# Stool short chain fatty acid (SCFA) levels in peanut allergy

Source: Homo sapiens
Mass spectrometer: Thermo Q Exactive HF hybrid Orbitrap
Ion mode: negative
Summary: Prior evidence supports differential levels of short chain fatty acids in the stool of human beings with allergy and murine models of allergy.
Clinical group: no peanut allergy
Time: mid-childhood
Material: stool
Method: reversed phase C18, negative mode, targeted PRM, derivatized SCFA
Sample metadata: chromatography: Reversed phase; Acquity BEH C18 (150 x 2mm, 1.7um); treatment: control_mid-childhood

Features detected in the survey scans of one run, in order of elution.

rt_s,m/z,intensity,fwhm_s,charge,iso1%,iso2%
268,308.8903,7.4e3,5,-,-,-
269,171.0267,1.7e4,60,-,-,-
269,201.0764,7.4e3,3,-,-,-
269,400.9096,6.9e3,4,-,-,-
269,299.8278,5.5e3,3,-,-,-
269,180.9294,9.2e3,4,-,-,-
269,173.0448,8.0e3,2,-,-,-
269,281.8549,9.1e3,13,-,-,-
269,220.9236,6.9e3,5,-,-,-
269,176.9000,6.9e3,2,-,-,-
270,159.9810,9.1e3,19,-,-,-
270,223.9178,9.0e3,12,-,-,-
270,237.9244,9.0e3,37,-,-,-
270,191.9300,8.4e3,8,-,-,-
270,237.9075,6.1e3,2,-,-,-
270,185.0425,1.6e4,50,-,-,-
270,173.1176,7.7e3,5,-,-,-
270,247.9624,6.9e3,7,-,-,-
270,189.8884,6.4e3,3,-,-,-
270,235.8613,1.8e4,4,-,-,-
270,211.9141,9.0e3,7,-,-,-
270,325.9066,6.7e3,3,-,-,-
270,210.9368,6.7e3,4,-,-,-
270,389.8919,7.7e3,2,-,-,-
270,238.8707,6.7e3,2,-,-,-
270,332.9324,5.9e3,2,-,-,-
270,273.8849,5.3e3,1,-,-,-
271,174.9141,1.4e4,4,-,-,-
271,201.9056,7.8e3,23,-,-,-
271,164.8353,7.6e3,3,-,-,-
271,179.0343,6.4e3,2,-,-,-
271,284.8863,5.6e3,2,-,-,-
271,321.9118,7.2e3,3,-,-,-
271,198.0460,9.4e3,4,-,-,-
271,226.9005,1.1e4,14,-,-,-
271,200.9191,8.0e3,2,-,-,-
272,237.8974,1.1e4,9,-,-,-
272,191.9312,8.5e3,10,-,-,-
272,162.9117,8.3e3,6,-,-,-
272,287.9160,7.9e3,6,-,-,-
